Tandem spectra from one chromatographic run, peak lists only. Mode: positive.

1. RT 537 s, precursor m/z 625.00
m/z (Th) | Relative intensity
338.181 | 17
337.178 | 100
319.167 | 5
286.189 | 4
285.186 | 17
267.175 | 3
229.123 | 8
189.091 | 16
175.076 | 4
171.081 | 4

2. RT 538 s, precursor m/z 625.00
m/z (Th) | Relative intensity
338.181 | 21
337.178 | 100
286.189 | 3
285.186 | 14
229.123 | 7
189.091 | 14
175.076 | 3
171.081 | 3

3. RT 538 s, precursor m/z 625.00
m/z (Th) | Relative intensity
439.231 | 3
338.182 | 21
337.178 | 100
332.332 | 6
285.186 | 12
229.123 | 6
189.091 | 12
175.076 | 3

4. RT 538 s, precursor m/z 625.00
m/z (Th) | Relative intensity
439.231 | 4
338.181 | 19
337.178 | 100
332.332 | 10
285.186 | 11
240.269 | 4
229.123 | 5
189.091 | 11
91.055 | 3

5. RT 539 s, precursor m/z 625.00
m/z (Th) | Relative intensity
439.231 | 5
338.181 | 20
337.178 | 100
333.335 | 3
332.332 | 11
285.186 | 10
240.269 | 5
229.123 | 5
189.091 | 9
91.055 | 4

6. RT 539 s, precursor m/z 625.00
m/z (Th) | Relative intensity
439.231 | 8
338.181 | 19
337.178 | 100
332.332 | 13
285.186 | 9
284.332 | 7
240.269 | 6
229.123 | 4
189.091 | 8
91.055 | 4

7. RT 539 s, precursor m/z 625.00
m/z (Th) | Relative intensity
439.231 | 11
338.182 | 21
337.178 | 100
332.332 | 14
285.185 | 8
284.332 | 14
281.191 | 3
240.269 | 6
189.091 | 7
91.055 | 4

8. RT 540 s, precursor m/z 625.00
m/z (Th) | Relative intensity
439.230 | 36
338.181 | 22
337.178 | 100
332.331 | 26
294.186 | 18
285.336 | 10
285.185 | 12
284.332 | 49
240.269 | 11
189.091 | 11

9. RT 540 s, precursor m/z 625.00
m/z (Th) | Relative intensity
440.234 | 15
439.231 | 70
338.182 | 20
337.178 | 100
332.332 | 26
327.157 | 20
295.188 | 22
294.186 | 93
285.336 | 17
284.332 | 85

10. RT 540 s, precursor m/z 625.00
m/z (Th) | Relative intensity
440.234 | 9
439.231 | 40
383.205 | 10
337.178 | 28
327.157 | 18
316.168 | 9
295.189 | 23
294.186 | 100
284.332 | 35
211.106 | 8

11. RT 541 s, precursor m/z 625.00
m/z (Th) | Relative intensity
440.234 | 6
439.231 | 29
383.204 | 8
337.178 | 12
327.157 | 19
316.168 | 11
295.189 | 23
294.186 | 100
284.332 | 16
211.105 | 6

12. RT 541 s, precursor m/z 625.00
m/z (Th) | Relative intensity
439.230 | 26
337.178 | 9
327.157 | 21
316.169 | 11
295.189 | 23
294.186 | 100
284.332 | 10
211.105 | 7
208.113 | 7
98.984 | 9

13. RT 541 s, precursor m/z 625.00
m/z (Th) | Relative intensity
439.231 | 28
337.178 | 10
327.158 | 24
316.170 | 11
315.196 | 8
297.186 | 8
295.189 | 23
294.186 | 100
289.155 | 14
98.985 | 18

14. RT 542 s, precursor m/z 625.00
m/z (Th) | Relative intensity
439.231 | 34
337.178 | 12
327.157 | 27
315.196 | 15
297.186 | 12
296.295 | 16
295.189 | 21
294.186 | 100
289.154 | 31
98.984 | 34

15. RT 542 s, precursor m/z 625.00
m/z (Th) | Relative intensity
439.231 | 48
337.178 | 21
327.157 | 32
315.196 | 29
297.186 | 18
296.295 | 38
295.189 | 21
294.186 | 100
289.155 | 59
98.985 | 65

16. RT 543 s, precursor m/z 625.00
m/z (Th) | Relative intensity
439.231 | 75
337.178 | 38
327.157 | 31
315.196 | 41
297.185 | 31
296.295 | 93
294.186 | 93
289.154 | 90
98.984 | 100
80.974 | 25

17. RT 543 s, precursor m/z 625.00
m/z (Th) | Relative intensity
501.333 | 19
439.231 | 54
337.178 | 30
315.196 | 23
297.298 | 19
297.186 | 24
296.295 | 100
294.186 | 37
289.155 | 53
98.985 | 63

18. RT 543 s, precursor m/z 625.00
m/z (Th) | Relative intensity
563.376 | 21
501.333 | 19
439.231 | 51
337.178 | 29
297.299 | 18
297.185 | 23
296.296 | 100
294.186 | 18
289.155 | 28
98.985 | 41

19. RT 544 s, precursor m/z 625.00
m/z (Th) | Relative intensity
591.448 | 35
563.376 | 25
478.364 | 21
439.230 | 72
367.152 | 22
337.177 | 41
297.185 | 31
296.295 | 100
289.155 | 21
98.985 | 30

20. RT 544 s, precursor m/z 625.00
m/z (Th) | Relative intensity
591.449 | 52
563.375 | 24
478.364 | 31
440.234 | 21
439.231 | 100
367.153 | 50
337.178 | 54
297.185 | 40
296.295 | 77
98.984 | 24

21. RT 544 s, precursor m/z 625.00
m/z (Th) | Relative intensity
605.386 | 25
591.449 | 46
478.365 | 25
439.231 | 100
367.153 | 70
361.136 | 30
337.178 | 57
297.186 | 46
296.296 | 38
211.113 | 25

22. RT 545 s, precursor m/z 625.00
m/z (Th) | Relative intensity
607.401 | 33
605.387 | 33
591.448 | 33
526.426 | 38
439.231 | 100
367.153 | 91
361.137 | 39
337.178 | 64
297.186 | 53
211.112 | 31

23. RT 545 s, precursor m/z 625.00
m/z (Th) | Relative intensity
607.402 | 47
605.387 | 44
526.426 | 67
523.253 | 43
439.231 | 94
367.153 | 100
361.136 | 39
337.178 | 72
297.185 | 60
211.112 | 39

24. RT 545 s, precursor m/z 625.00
m/z (Th) | Relative intensity
607.402 | 52
605.388 | 54
526.426 | 88
523.252 | 64
439.231 | 93
383.204 | 72
367.153 | 100
337.178 | 85
297.185 | 66
211.112 | 43

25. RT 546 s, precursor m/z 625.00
m/z (Th) | Relative intensity
607.402 | 41
605.387 | 49
526.426 | 70
523.253 | 70
439.232 | 98
383.204 | 100
367.153 | 75
337.178 | 92
297.186 | 59
211.112 | 39

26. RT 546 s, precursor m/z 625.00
m/z (Th) | Relative intensity
605.387 | 46
526.425 | 42
523.252 | 66
440.235 | 22
439.231 | 100
383.204 | 93
367.153 | 52
337.178 | 93
297.185 | 49
211.112 | 34

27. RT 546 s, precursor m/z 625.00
m/z (Th) | Relative intensity
605.387 | 40
526.426 | 25
523.252 | 68
439.231 | 100
416.220 | 37
383.204 | 67
367.153 | 33
337.178 | 91
297.185 | 43
211.112 | 28

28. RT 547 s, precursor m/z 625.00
m/z (Th) | Relative intensity
605.387 | 39
523.252 | 75
439.231 | 100
416.220 | 53
383.204 | 45
367.153 | 22
337.178 | 89
327.156 | 22
297.185 | 38
211.112 | 27

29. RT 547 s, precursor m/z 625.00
m/z (Th) | Relative intensity
605.386 | 43
523.252 | 74
439.231 | 100
416.220 | 61
383.204 | 24
350.209 | 32
337.178 | 94
328.227 | 26
297.185 | 41
211.112 | 32

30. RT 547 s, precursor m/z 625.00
m/z (Th) | Relative intensity
605.388 | 42
523.253 | 66
440.234 | 22
439.231 | 100
416.220 | 61
350.209 | 33
337.178 | 87
328.228 | 27
297.186 | 44
211.113 | 64

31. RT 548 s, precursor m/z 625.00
m/z (Th) | Relative intensity
605.387 | 29
523.252 | 32
440.235 | 17
439.231 | 75
416.219 | 34
415.210 | 26
350.209 | 18
337.178 | 54
297.185 | 32
211.112 | 100

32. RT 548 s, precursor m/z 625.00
m/z (Th) | Relative intensity
605.387 | 12
523.252 | 12
439.231 | 38
416.217 | 12
415.210 | 21
337.178 | 23
297.185 | 16
212.116 | 16
211.112 | 100
196.088 | 17

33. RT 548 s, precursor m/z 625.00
m/z (Th) | Relative intensity
439.232 | 26
415.210 | 16
337.177 | 14
297.186 | 11
281.191 | 9
225.128 | 11
212.116 | 16
211.112 | 100
196.089 | 17
152.062 | 8

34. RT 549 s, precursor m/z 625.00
m/z (Th) | Relative intensity
439.232 | 22
415.209 | 11
337.178 | 11
297.186 | 9
281.190 | 9
225.128 | 11
212.116 | 16
211.112 | 100
196.089 | 19
153.070 | 9

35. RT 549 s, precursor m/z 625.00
m/z (Th) | Relative intensity
523.253 | 9
439.231 | 21
337.178 | 11
297.186 | 9
281.191 | 9
225.128 | 11
212.116 | 17
211.112 | 100
196.088 | 18
153.070 | 9

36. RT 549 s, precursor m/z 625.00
m/z (Th) | Relative intensity
523.253 | 10
439.231 | 23
337.178 | 13
327.214 | 9
297.186 | 10
281.191 | 9
225.128 | 11
212.115 | 16
211.112 | 100
196.089 | 18

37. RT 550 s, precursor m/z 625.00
m/z (Th) | Relative intensity
523.252 | 12
439.231 | 30
342.316 | 10
337.178 | 20
327.214 | 12
297.186 | 16
281.191 | 9
212.115 | 16
211.112 | 100
196.089 | 19

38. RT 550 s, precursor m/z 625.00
m/z (Th) | Relative intensity
525.268 | 15
523.253 | 13
445.314 | 13
439.231 | 42
337.177 | 31
327.215 | 15
297.186 | 25
212.115 | 16
211.112 | 100
196.089 | 20

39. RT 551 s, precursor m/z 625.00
m/z (Th) | Relative intensity
529.241 | 20
525.268 | 34
445.314 | 23
439.231 | 73
415.210 | 19
337.177 | 62
297.186 | 47
211.112 | 100
210.088 | 24
196.089 | 20

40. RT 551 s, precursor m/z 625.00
m/z (Th) | Relative intensity
529.242 | 40
525.269 | 67
500.295 | 29
445.314 | 31
439.232 | 100
415.209 | 32
337.178 | 98
297.185 | 81
211.112 | 91
210.088 | 39

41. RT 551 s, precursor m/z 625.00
m/z (Th) | Relative intensity
529.243 | 35
525.270 | 64
500.296 | 29
439.233 | 78
415.210 | 31
337.178 | 100
297.186 | 77
211.112 | 43
210.088 | 40
84.960 | 46

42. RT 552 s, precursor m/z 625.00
m/z (Th) | Relative intensity
529.241 | 48
525.268 | 69
523.253 | 29
489.339 | 33
439.232 | 81
415.209 | 26
337.177 | 100
297.185 | 80
211.111 | 39
210.087 | 44

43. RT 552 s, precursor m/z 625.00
m/z (Th) | Relative intensity
529.242 | 54
525.268 | 64
523.253 | 34
522.309 | 33
489.341 | 39
439.232 | 88
337.178 | 100
297.186 | 81
211.111 | 33
210.087 | 39

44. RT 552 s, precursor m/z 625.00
m/z (Th) | Relative intensity
529.241 | 55
525.268 | 52
523.252 | 39
489.338 | 39
439.231 | 100
351.155 | 43
337.178 | 93
305.152 | 39
297.185 | 76
210.087 | 35

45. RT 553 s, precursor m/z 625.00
m/z (Th) | Relative intensity
529.241 | 44
525.269 | 39
523.253 | 34
489.340 | 31
439.231 | 100
351.156 | 54
337.177 | 71
325.178 | 35
305.152 | 50
297.186 | 59

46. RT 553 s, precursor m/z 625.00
m/z (Th) | Relative intensity
611.304 | 27
529.241 | 42
525.268 | 37
523.253 | 33
439.231 | 100
351.155 | 68
337.178 | 67
325.178 | 35
305.152 | 65
297.186 | 57

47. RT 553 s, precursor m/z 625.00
m/z (Th) | Relative intensity
611.305 | 34
529.242 | 47
525.269 | 43
523.253 | 41
439.231 | 100
351.157 | 86
337.178 | 76
325.178 | 35
305.152 | 73
297.186 | 63

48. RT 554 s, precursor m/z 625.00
m/z (Th) | Relative intensity
611.304 | 43
556.436 | 41
529.241 | 60
525.268 | 59
523.252 | 68
439.231 | 100
351.157 | 86
337.178 | 98
305.152 | 87
297.185 | 84

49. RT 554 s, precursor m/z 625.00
m/z (Th) | Relative intensity
529.242 | 47
525.268 | 53
523.252 | 84
439.231 | 61
413.194 | 48
371.240 | 45
351.156 | 52
337.178 | 100
305.152 | 46
297.186 | 78

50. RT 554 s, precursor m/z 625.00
m/z (Th) | Relative intensity
611.305 | 40
556.436 | 48
533.365 | 40
525.267 | 48
523.252 | 100
439.231 | 41
413.194 | 60
371.241 | 84
337.178 | 95
297.186 | 77

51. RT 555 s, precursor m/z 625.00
m/z (Th) | Relative intensity
556.437 | 43
533.365 | 36
523.252 | 96
415.209 | 42
413.194 | 53
371.241 | 100
357.261 | 38
357.148 | 44
337.178 | 76
297.185 | 69

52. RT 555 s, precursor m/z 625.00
m/z (Th) | Relative intensity
556.436 | 38
523.252 | 77
415.209 | 70
413.194 | 43
371.241 | 100
357.261 | 38
357.148 | 74
351.131 | 39
337.178 | 63
297.186 | 67

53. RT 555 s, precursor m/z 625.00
m/z (Th) | Relative intensity
556.436 | 37
538.425 | 38
523.252 | 57
415.210 | 91
371.241 | 72
357.260 | 37
357.148 | 100
351.131 | 53
337.178 | 45
297.185 | 64

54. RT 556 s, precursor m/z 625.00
m/z (Th) | Relative intensity
538.426 | 34
523.253 | 36
415.210 | 85
392.157 | 25
371.241 | 35
357.260 | 27
357.148 | 100
351.131 | 54
337.178 | 29
297.186 | 56

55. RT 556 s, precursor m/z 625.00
m/z (Th) | Relative intensity
538.426 | 28
523.253 | 28
415.210 | 89
401.288 | 21
392.157 | 26
357.148 | 100
351.131 | 55
341.209 | 40
337.178 | 25
297.186 | 53

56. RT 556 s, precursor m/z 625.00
m/z (Th) | Relative intensity
523.252 | 30
416.214 | 21
415.210 | 89
392.158 | 25
357.148 | 100
351.131 | 52
341.209 | 61
337.177 | 25
297.186 | 54
158.155 | 28

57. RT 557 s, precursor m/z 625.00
m/z (Th) | Relative intensity
577.392 | 22
523.252 | 35
415.209 | 84
392.157 | 27
357.148 | 100
351.131 | 51
341.209 | 72
337.178 | 28
297.186 | 54
158.154 | 40

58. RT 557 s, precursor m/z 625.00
m/z (Th) | Relative intensity
523.252 | 45
415.210 | 72
392.157 | 25
357.148 | 100
351.131 | 52
341.209 | 75
337.178 | 31
313.235 | 23
297.186 | 58
158.154 | 44

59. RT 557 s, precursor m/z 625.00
m/z (Th) | Relative intensity
523.252 | 49
415.210 | 57
401.287 | 27
357.148 | 100
351.131 | 50
341.209 | 58
337.178 | 34
313.236 | 43
297.185 | 57
158.155 | 38

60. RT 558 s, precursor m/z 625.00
m/z (Th) | Relative intensity
622.424 | 30
523.252 | 57
415.210 | 49
401.287 | 45
357.147 | 100
351.130 | 51
341.209 | 37
337.178 | 40
313.235 | 64
297.186 | 69

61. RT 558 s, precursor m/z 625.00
m/z (Th) | Relative intensity
523.253 | 54
415.267 | 58
415.210 | 43
401.288 | 64
358.368 | 44
357.148 | 100
351.131 | 53
337.177 | 41
313.236 | 73
297.186 | 68

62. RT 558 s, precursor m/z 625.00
m/z (Th) | Relative intensity
523.252 | 54
415.267 | 82
401.288 | 77
358.368 | 51
357.148 | 100
351.130 | 52
337.178 | 44
313.236 | 59
297.186 | 71
211.112 | 51

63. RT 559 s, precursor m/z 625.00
m/z (Th) | Relative intensity
523.252 | 56
415.267 | 93
401.288 | 89
358.368 | 44
357.147 | 100
351.130 | 58
337.178 | 49
297.185 | 75
223.112 | 44
211.112 | 69

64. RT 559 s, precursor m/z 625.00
m/z (Th) | Relative intensity
523.252 | 51
415.267 | 81
401.288 | 86
357.148 | 100
351.131 | 55
337.178 | 51
297.186 | 73
279.175 | 46
223.113 | 48
211.112 | 75

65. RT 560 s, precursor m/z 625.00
m/z (Th) | Relative intensity
415.267 | 50
401.288 | 71
357.148 | 100
351.131 | 54
337.178 | 53
297.186 | 73
279.175 | 62
262.145 | 57
235.170 | 75
211.112 | 70

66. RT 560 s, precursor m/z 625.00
m/z (Th) | Relative intensity
401.288 | 46
357.148 | 88
351.130 | 48
337.178 | 50
297.185 | 60
279.175 | 67
262.144 | 78
235.170 | 100
211.112 | 55
209.097 | 53

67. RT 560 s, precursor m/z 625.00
m/z (Th) | Relative intensity
526.426 | 48
357.148 | 68
351.131 | 40
337.178 | 40
297.185 | 49
279.175 | 64
262.145 | 74
235.170 | 100
210.104 | 42
209.097 | 51

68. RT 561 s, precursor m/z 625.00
m/z (Th) | Relative intensity
526.426 | 72
445.314 | 46
357.261 | 52
357.147 | 76
337.178 | 45
297.185 | 51
279.175 | 65
262.144 | 78
235.170 | 100
209.096 | 51

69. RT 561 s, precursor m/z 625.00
m/z (Th) | Relative intensity
526.426 | 58
445.314 | 44
357.261 | 100
357.147 | 52
351.131 | 32
326.379 | 31
297.186 | 36
279.175 | 34
262.145 | 38
235.170 | 52

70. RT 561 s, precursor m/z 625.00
m/z (Th) | Relative intensity
526.426 | 23
445.314 | 25
358.265 | 19
357.262 | 100
357.148 | 24
351.131 | 14
326.379 | 17
324.327 | 14
297.186 | 17
235.170 | 14

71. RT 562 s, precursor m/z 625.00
m/z (Th) | Relative intensity
526.426 | 10
459.294 | 12
445.314 | 19
358.265 | 21
357.262 | 100
357.147 | 16
351.131 | 9
326.379 | 8
324.327 | 10
297.185 | 12

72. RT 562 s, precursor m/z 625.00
m/z (Th) | Relative intensity
459.293 | 12
445.314 | 16
358.265 | 21
357.262 | 100
357.147 | 13
351.131 | 8
337.178 | 7
324.327 | 10
299.201 | 9
297.186 | 10

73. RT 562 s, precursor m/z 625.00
m/z (Th) | Relative intensity
459.294 | 10
445.314 | 14
358.265 | 22
357.262 | 100
357.148 | 13
351.131 | 7
324.327 | 10
301.217 | 9
299.201 | 12
297.186 | 9

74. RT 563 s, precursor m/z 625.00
m/z (Th) | Relative intensity
540.442 | 9
445.314 | 12
415.210 | 11
358.265 | 20
357.262 | 100
357.148 | 14
324.327 | 10
301.217 | 24
299.201 | 19
297.186 | 12

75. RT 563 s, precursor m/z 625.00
m/z (Th) | Relative intensity
526.426 | 13
489.340 | 15
415.210 | 22
358.265 | 18
357.262 | 100
357.148 | 20
302.221 | 13
301.217 | 63
299.201 | 36
297.186 | 17

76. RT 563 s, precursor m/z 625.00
m/z (Th) | Relative intensity
489.340 | 25
415.209 | 31
357.261 | 63
357.148 | 22
337.178 | 18
302.220 | 21
301.217 | 100
299.201 | 44
297.186 | 21
163.075 | 20

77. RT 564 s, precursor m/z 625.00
m/z (Th) | Relative intensity
489.340 | 32
415.210 | 29
401.288 | 28
357.262 | 31
302.220 | 21
301.217 | 100
299.201 | 38
297.186 | 21
210.104 | 33
209.097 | 33

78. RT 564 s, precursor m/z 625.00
m/z (Th) | Relative intensity
489.340 | 42
415.210 | 29
401.288 | 100
357.261 | 23
337.178 | 24
301.217 | 92
299.201 | 32
297.185 | 26
210.104 | 85
209.097 | 87

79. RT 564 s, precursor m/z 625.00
m/z (Th) | Relative intensity
489.340 | 17
402.291 | 21
401.288 | 100
301.216 | 24
297.185 | 11
279.175 | 13
211.109 | 13
210.103 | 62
209.096 | 64
165.070 | 12

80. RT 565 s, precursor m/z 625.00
m/z (Th) | Relative intensity
489.340 | 11
451.231 | 12
402.291 | 17
401.288 | 100
297.185 | 10
279.175 | 15
211.108 | 13
210.104 | 67
209.096 | 69
165.070 | 12

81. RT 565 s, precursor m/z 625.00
m/z (Th) | Relative intensity
533.365 | 5
451.231 | 6
402.291 | 18
401.287 | 100
297.185 | 5
279.175 | 7
211.108 | 7
210.104 | 35
209.097 | 36
165.070 | 6

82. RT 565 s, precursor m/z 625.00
m/z (Th) | Relative intensity
533.366 | 5
451.231 | 5
402.291 | 17
401.288 | 100
297.185 | 4
279.174 | 4
211.108 | 4
210.104 | 20
209.096 | 20
165.070 | 4

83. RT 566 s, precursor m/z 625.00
m/z (Th) | Relative intensity
533.366 | 5
451.231 | 3
402.291 | 19
401.287 | 100
297.185 | 3
210.104 | 11
209.097 | 11

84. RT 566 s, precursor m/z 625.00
m/z (Th) | Relative intensity
577.392 | 4
533.366 | 8
451.231 | 4
445.314 | 15
402.291 | 19
401.287 | 100
337.178 | 6
297.185 | 6
210.103 | 4
209.097 | 4

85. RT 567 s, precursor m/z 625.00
m/z (Th) | Relative intensity
611.304 | 8
577.392 | 14
533.366 | 16
451.230 | 7
446.317 | 24
445.314 | 100
402.291 | 17
401.288 | 83
337.178 | 16
297.185 | 15

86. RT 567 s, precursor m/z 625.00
m/z (Th) | Relative intensity
577.392 | 17
533.366 | 10
446.317 | 24
445.314 | 100
402.291 | 8
401.288 | 39
365.137 | 9
337.178 | 17
297.185 | 15
133.087 | 8

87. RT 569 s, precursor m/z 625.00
m/z (Th) | Relative intensity
621.419 | 4
494.288 | 10
490.343 | 4
489.340 | 16
454.295 | 10
446.318 | 23
445.314 | 100
407.183 | 4
297.185 | 3
274.108 | 4

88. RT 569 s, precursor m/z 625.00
m/z (Th) | Relative intensity
621.418 | 14
494.288 | 24
490.343 | 27
489.340 | 100
454.295 | 30
446.317 | 24
445.314 | 100
357.147 | 11
297.186 | 11
274.108 | 11

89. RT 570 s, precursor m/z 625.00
m/z (Th) | Relative intensity
621.418 | 12
494.288 | 13
490.342 | 21
489.340 | 100
454.295 | 20
446.317 | 10
445.314 | 41
357.147 | 10
297.185 | 9
227.107 | 11

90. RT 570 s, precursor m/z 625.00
m/z (Th) | Relative intensity
621.418 | 5
505.313 | 5
490.343 | 23
489.340 | 100
454.295 | 7
445.314 | 10
357.147 | 6
297.185 | 6
227.107 | 10
133.086 | 6

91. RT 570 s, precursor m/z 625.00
m/z (Th) | Relative intensity
505.314 | 4
491.345 | 4
490.343 | 23
489.340 | 100
445.314 | 4
357.147 | 4
327.202 | 3
297.185 | 4
227.107 | 10
133.086 | 5

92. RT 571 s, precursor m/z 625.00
m/z (Th) | Relative intensity
549.340 | 9
534.369 | 27
533.366 | 100
490.343 | 13
489.340 | 51
361.235 | 11
357.147 | 6
297.185 | 8
227.107 | 10
133.086 | 10

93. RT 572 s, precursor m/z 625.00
m/z (Th) | Relative intensity
549.340 | 8
535.374 | 4
534.369 | 25
533.366 | 100
490.342 | 4
489.340 | 15
371.228 | 4
361.235 | 6
297.186 | 4
133.087 | 7

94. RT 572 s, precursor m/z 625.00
m/z (Th) | Relative intensity
578.395 | 6
577.392 | 19
549.340 | 5
535.373 | 4
534.369 | 23
533.366 | 100
211.112 | 3
133.086 | 5

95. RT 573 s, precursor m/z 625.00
m/z (Th) | Relative intensity
593.366 | 4
578.396 | 8
577.392 | 27
549.340 | 4
535.373 | 4
534.370 | 24
533.366 | 100
297.185 | 4
211.112 | 5
133.086 | 6

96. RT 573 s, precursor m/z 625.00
m/z (Th) | Relative intensity
593.366 | 9
579.404 | 5
578.396 | 24
577.392 | 87
535.377 | 5
534.369 | 23
533.367 | 100
297.185 | 5
211.112 | 8
133.086 | 8

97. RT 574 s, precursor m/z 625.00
m/z (Th) | Relative intensity
621.418 | 8
593.366 | 9
578.396 | 29
577.393 | 100
572.437 | 4
555.411 | 4
534.369 | 5
533.367 | 20
211.112 | 5
133.086 | 7

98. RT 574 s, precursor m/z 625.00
m/z (Th) | Relative intensity
622.422 | 4
621.419 | 15
593.366 | 7
579.399 | 5
578.396 | 29
577.393 | 100
572.437 | 3
533.366 | 7
405.261 | 6
133.086 | 5

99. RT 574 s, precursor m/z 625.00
m/z (Th) | Relative intensity
622.423 | 6
621.418 | 18
593.366 | 6
579.399 | 5
578.395 | 27
577.393 | 100
405.261 | 11
133.086 | 5

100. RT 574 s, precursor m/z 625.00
m/z (Th) | Relative intensity
622.424 | 15
621.419 | 52
593.366 | 5
579.400 | 5
578.396 | 30
577.393 | 100
406.265 | 5
405.261 | 21
311.295 | 7
133.086 | 7

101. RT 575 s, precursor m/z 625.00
m/z (Th) | Relative intensity
623.424 | 6
622.423 | 28
621.419 | 100
616.463 | 7
578.395 | 11
577.392 | 37
406.264 | 6
405.261 | 25
311.295 | 12
133.086 | 8

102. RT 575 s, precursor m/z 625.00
m/z (Th) | Relative intensity
623.424 | 7
622.423 | 32
621.418 | 100
616.464 | 6
578.395 | 4
577.393 | 13
406.265 | 4
405.262 | 17
311.295 | 10
133.087 | 6

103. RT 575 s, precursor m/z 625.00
m/z (Th) | Relative intensity
623.425 | 7
622.422 | 32
621.419 | 100
616.463 | 5
599.437 | 3
577.392 | 6
405.262 | 12
311.295 | 8
133.086 | 6

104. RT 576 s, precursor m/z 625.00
m/z (Th) | Relative intensity
623.427 | 7
622.422 | 28
621.419 | 100
616.463 | 4
427.209 | 5
405.261 | 8
311.295 | 6
297.185 | 4
177.113 | 3
133.086 | 6

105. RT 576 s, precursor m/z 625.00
m/z (Th) | Relative intensity
622.422 | 33
621.419 | 100
449.288 | 23
427.209 | 23
421.233 | 20
405.262 | 11
311.295 | 9
297.185 | 11
177.113 | 9
133.086 | 18

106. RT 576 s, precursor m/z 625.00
m/z (Th) | Relative intensity
622.421 | 30
621.418 | 98
450.291 | 25
449.287 | 100
427.209 | 57
421.232 | 68
297.185 | 21
177.112 | 18
133.086 | 36
89.060 | 16

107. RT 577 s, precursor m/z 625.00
m/z (Th) | Relative intensity
621.418 | 26
450.291 | 26
449.288 | 100
427.209 | 33
422.236 | 10
421.233 | 54
321.144 | 12
297.185 | 12
177.112 | 10
133.086 | 19

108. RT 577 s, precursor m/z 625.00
m/z (Th) | Relative intensity
621.418 | 10
450.291 | 23
449.287 | 100
427.209 | 28
422.236 | 11
421.233 | 58
321.144 | 13
297.186 | 12
177.113 | 9
133.086 | 17

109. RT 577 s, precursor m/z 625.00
m/z (Th) | Relative intensity
540.441 | 6
450.291 | 19
449.287 | 100
427.210 | 16
422.237 | 7
421.233 | 37
321.144 | 8
297.185 | 8
177.113 | 6
133.086 | 11

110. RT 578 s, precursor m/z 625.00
m/z (Th) | Relative intensity
540.442 | 6
493.314 | 8
450.291 | 22
449.288 | 100
427.210 | 12
421.233 | 25
321.144 | 6
297.186 | 7
285.186 | 9
133.086 | 10

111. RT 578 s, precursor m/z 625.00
m/z (Th) | Relative intensity
494.318 | 11
493.314 | 38
450.292 | 26
449.288 | 100
427.210 | 19
421.233 | 26
360.363 | 12
297.186 | 13
285.186 | 27
133.087 | 16

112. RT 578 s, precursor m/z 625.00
m/z (Th) | Relative intensity
494.318 | 28
493.314 | 100
450.291 | 15
449.288 | 64
427.210 | 26
421.233 | 14
360.363 | 28
297.186 | 15
285.186 | 44
133.086 | 16

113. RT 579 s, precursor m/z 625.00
m/z (Th) | Relative intensity
494.316 | 26
493.314 | 100
449.288 | 24
427.210 | 29
410.257 | 9
360.363 | 31
297.186 | 13
285.186 | 45
268.301 | 10
133.087 | 14

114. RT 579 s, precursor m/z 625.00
m/z (Th) | Relative intensity
537.339 | 5
494.319 | 23
493.313 | 100
449.288 | 5
427.209 | 18
410.256 | 6
360.363 | 15
297.186 | 7
285.185 | 23
133.086 | 7

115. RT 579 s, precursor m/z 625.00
m/z (Th) | Relative intensity
537.340 | 10
494.318 | 24
493.314 | 100
432.270 | 4
427.210 | 13
410.257 | 5
360.363 | 7
297.186 | 5
285.186 | 12
133.086 | 5

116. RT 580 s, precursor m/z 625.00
m/z (Th) | Relative intensity
538.344 | 7
537.340 | 24
494.318 | 24
493.315 | 100
432.270 | 5
427.209 | 11
410.257 | 4
297.186 | 4
285.185 | 7
133.087 | 4

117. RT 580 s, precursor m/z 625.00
m/z (Th) | Relative intensity
538.345 | 9
537.339 | 31
494.317 | 26
493.314 | 100
454.282 | 4
432.269 | 8
427.209 | 10
297.185 | 5
285.185 | 4
133.086 | 5

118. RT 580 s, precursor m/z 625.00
m/z (Th) | Relative intensity
553.314 | 9
538.344 | 25
537.340 | 100
494.318 | 22
493.314 | 97
454.283 | 9
432.270 | 10
427.210 | 9
297.186 | 7
133.087 | 8

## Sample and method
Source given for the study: cover crops
Preparation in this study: Root exudates from hydroponic cultures; Acquity UPLC (T3 column) with Xevo G2-XS Q-TOF, positive mode, DIA acquisition.
Study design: Root exudates of 19 cover crop species grown hydroponically were profiled by LC-MS/MS in DIA mode. The design compares exudate chemistry across crop species, with three replicates per species plus QC, prep and water blanks.
Setting: hydroponic
Method: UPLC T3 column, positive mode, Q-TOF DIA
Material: root exudate
Title: CoverCrop RootExudates LCMS/MS DIA
